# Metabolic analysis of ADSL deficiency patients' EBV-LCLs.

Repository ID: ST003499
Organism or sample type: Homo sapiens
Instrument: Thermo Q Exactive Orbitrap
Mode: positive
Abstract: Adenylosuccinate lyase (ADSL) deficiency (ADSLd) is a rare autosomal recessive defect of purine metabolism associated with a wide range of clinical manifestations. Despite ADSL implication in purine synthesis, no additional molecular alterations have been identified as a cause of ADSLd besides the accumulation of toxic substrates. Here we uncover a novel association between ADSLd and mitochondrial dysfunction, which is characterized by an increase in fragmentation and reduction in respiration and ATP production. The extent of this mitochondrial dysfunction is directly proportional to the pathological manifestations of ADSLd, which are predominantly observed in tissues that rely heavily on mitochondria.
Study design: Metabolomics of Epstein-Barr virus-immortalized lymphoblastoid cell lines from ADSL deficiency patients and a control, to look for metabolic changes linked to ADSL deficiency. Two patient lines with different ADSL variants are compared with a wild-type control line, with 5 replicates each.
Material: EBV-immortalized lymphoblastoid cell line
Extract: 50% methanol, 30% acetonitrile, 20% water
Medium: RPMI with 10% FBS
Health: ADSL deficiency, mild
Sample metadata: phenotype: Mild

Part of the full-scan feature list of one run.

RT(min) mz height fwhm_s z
11.34 321.140 9.9e5 10 -
11.34 88.076 9.8e5 39 -
11.36 139.018 1.4e6 8 -
11.47 171.113 8.3e6 9 -
11.51 104.071 6.7e6 15 -
11.51 143.082 2.6e6 10 -
11.53 83.060 4.3e6 201 -
11.59 143.082 2.2e6 5 -
11.62 216.066 1.2e6 43 -
11.64 235.080 1.5e6 40 -
11.66 74.096 3.2e6 16 1
11.70 608.089 4.8e6 10 1
11.70 204.087 2.3e6 11 1
11.70 625.115 1.8e6 10 1
11.70 236.073 9.8e5 39 -
11.72 399.145 3.7e6 15 1
11.72 212.043 1.7e6 9 -
11.72 630.071 1.3e6 10 1
11.72 186.076 1.1e6 11 1
11.79 124.087 5.8e6 269 -
11.79 143.082 2.4e6 11 -
11.95 143.082 2.3e6 15 -
11.95 128.954 2.2e6 20 -
12.02 88.076 9.6e5 33 -
12.08 104.071 8.1e6 140 -
12.10 144.982 6.4e6 65 -
12.10 166.098 2.9e6 38 -
12.10 165.114 2.2e6 247 -
12.17 428.037 4.8e6 21 1
12.17 104.107 4.4e6 5 -
12.21 136.062 5.4e6 5 1
12.23 104.107 1.5e7 4 -
12.29 104.107 4.7e7 4 -
12.29 144.982 5.7e6 8 -
12.36 104.107 7.0e7 5 -
12.40 88.076 9.4e5 8 -
12.42 144.982 6.2e6 271 -
12.42 143.082 2.2e6 44 -
12.44 104.107 1.1e8 11 1
12.44 131.118 1.1e7 15 1
12.44 105.110 6.1e6 14 1
12.44 114.091 3.0e6 20 1
12.44 130.050 1.3e6 43 -
12.50 584.089 1.1e6 10 1
12.57 171.113 7.7e6 10 -
12.57 291.130 1.0e6 9 1
12.67 146.980 2.8e6 203 -
12.67 88.076 9.8e5 197 -
12.82 242.642 2.2e6 11 2
12.84 171.113 7.9e6 16 -
12.84 265.112 4.4e6 20 1
13.07 508.003 2.5e6 24 -
13.15 234.077 5.2e6 168 -
13.20 709.934 2.1e6 39 1
13.20 709.791 1.6e6 44 -
13.22 828.089 1.0e6 39 3
13.24 710.221 1.3e6 43 -
13.24 710.364 9.7e5 42 -
13.26 828.256 1.1e6 48 -
13.26 621.318 9.4e5 41 -
13.28 136.062 3.8e6 8 -
13.28 166.098 2.1e6 10 -
13.28 143.082 1.9e6 243 -
13.32 710.078 1.9e6 44 -
13.43 166.098 2.0e6 238 -
13.62 203.150 5.9e6 14 1
13.64 171.113 6.5e6 8 -
13.64 160.076 2.4e6 9 -
13.73 171.113 6.9e6 18 -
13.81 160.076 3.8e6 18 1
13.81 177.102 1.4e6 28 1
14.07 369.249 1.1e6 15 1
14.11 189.160 3.7e6 11 1
14.22 171.113 6.8e6 15 -
14.30 171.113 6.8e6 6 -
14.45 133.097 2.1e6 14 1
14.45 116.071 1.8e6 19 1
14.56 171.113 6.0e6 15 -
14.62 161.128 3.7e6 14 1
14.83 322.077 9.6e5 9 1
14.96 171.113 6.4e6 37 -
14.98 246.181 1.7e6 13 1
15.24 139.018 2.5e6 176 -
15.24 157.170 1.4e6 163 1
15.39 147.113 1.1e6 14 1
15.58 171.113 5.8e6 10 -
15.64 175.119 3.6e7 5 -
15.75 171.113 6.2e6 8 -
15.81 175.119 9.6e7 16 1
15.83 386.207 2.1e6 13 1
15.83 176.116 1.5e6 16 1
15.87 104.071 3.1e6 128 -
16.02 139.018 2.5e6 42 -
16.04 171.113 6.0e6 29 -
16.40 175.119 2.7e6 6 -
16.45 171.113 5.7e6 12 -
16.45 146.980 2.1e6 221 -
16.47 101.071 4.1e6 104 -
16.55 171.113 5.9e6 19 -
16.57 139.018 2.4e6 31 -
16.70 139.018 2.4e6 9 -
17.04 139.018 2.4e6 16 -
17.38 139.018 2.5e6 27 -
17.53 171.113 6.1e6 29 -
17.76 171.113 5.2e6 8 -
18.01 105.042 1.2e6 8 -
18.08 128.953 7.0e7 8 1
18.08 105.042 1.1e6 6 1
18.12 168.946 1.4e7 14 1
18.12 234.918 1.1e7 13 1
18.12 274.910 5.3e6 13 1
18.12 296.918 3.3e6 14 1
18.12 318.900 3.2e6 13 1
18.12 380.900 1.6e6 13 1
18.12 340.882 1.5e6 11 1
18.12 208.939 1.5e6 13 -
18.12 212.936 1.2e6 14 -
18.12 106.972 1.1e6 18 -
18.14 252.928 1.9e6 13 -
18.14 402.882 1.1e6 13 1
18.14 526.883 1.1e6 13 1
18.20 171.113 3.5e6 9 -
18.22 250.892 1.6e6 13 -
18.27 184.920 2.6e6 13 -
18.29 144.927 1.4e7 15 1
18.29 171.113 4.2e6 15 -
18.29 124.087 2.1e6 93 -
18.37 78.956 2.0e6 22 -
18.37 200.894 1.3e6 18 -
18.39 160.901 8.3e6 15 1
18.44 176.875 3.5e6 10 -
18.44 94.930 2.9e6 13 -
18.46 250.051 4.2e6 24 1
18.80 171.113 5.3e6 24 -
19.11 171.113 5.3e6 22 -
19.54 171.113 5.2e6 12 -
19.62 89.107 1.7e6 98 -
19.62 124.087 1.7e6 38 -
19.62 146.980 1.4e6 43 -
19.62 72.081 1.1e6 103 -
19.92 171.113 5.4e6 18 -
20.05 139.018 2.6e6 40 -
20.18 304.248 6.0e6 428 -
20.45 234.077 5.8e6 82 1
20.62 171.113 5.7e6 34 -
20.62 139.018 2.5e6 26 -
20.62 104.071 2.4e6 19 -
20.92 139.018 2.5e6 89 -
20.92 287.222 1.9e6 420 -
20.92 305.252 1.0e6 420 -
20.98 171.113 6.2e6 10 -
21.05 171.113 6.0e6 6 -
21.24 276.196 1.3e6 20 1
21.32 146.980 2.6e6 19 -
21.41 279.159 9.7e5 32 1
21.43 171.113 6.5e6 24 -
21.88 171.113 5.4e6 6 -
21.92 146.980 4.1e6 36 -
22.00 171.113 6.0e6 27 -
22.34 104.071 3.2e6 148 -
22.36 166.098 2.4e6 78 -
22.41 146.980 4.3e6 159 -
22.60 166.098 2.7e6 18 -
22.64 143.082 2.1e6 89 -
22.87 171.113 5.7e6 13 -
22.87 124.087 4.7e6 95 -
22.87 166.098 3.0e6 13 -
22.87 143.082 2.4e6 13 -
22.94 171.113 5.6e6 5 -
22.96 83.060 4.0e6 71 -
22.96 143.082 2.4e6 5 -
23.19 143.082 2.7e6 19 -
23.21 171.113 6.2e6 19 -
23.21 166.098 3.6e6 19 -
23.21 165.114 2.0e6 124 -
23.23 83.060 4.3e6 17 -
23.36 171.113 5.7e6 9 -
23.36 166.098 3.5e6 9 -
23.42 143.082 2.6e6 9 -
23.49 171.113 5.4e6 5 -
23.49 143.082 2.4e6 5 -
23.70 304.300 2.1e6 37 -
23.70 228.269 1.7e6 27 1
23.79 101.071 6.2e6 123 -
23.93 83.060 4.7e6 53 -
24.04 125.071 1.9e6 144 -
24.29 171.113 6.1e6 50 -
24.29 166.098 4.5e6 55 -
24.29 143.082 3.4e6 50 -
24.42 171.113 5.8e6 5 -
24.42 166.098 3.8e6 5 -
24.44 101.071 6.9e6 43 -
24.59 171.113 5.8e6 10 -
24.59 166.098 4.2e6 10 -
24.59 143.082 3.3e6 15 -
24.59 104.071 3.0e6 81 -
24.59 125.071 1.9e6 5 -
24.63 83.060 5.6e6 31 -
24.63 165.114 2.5e6 85 -
24.87 104.071 2.8e6 9 -
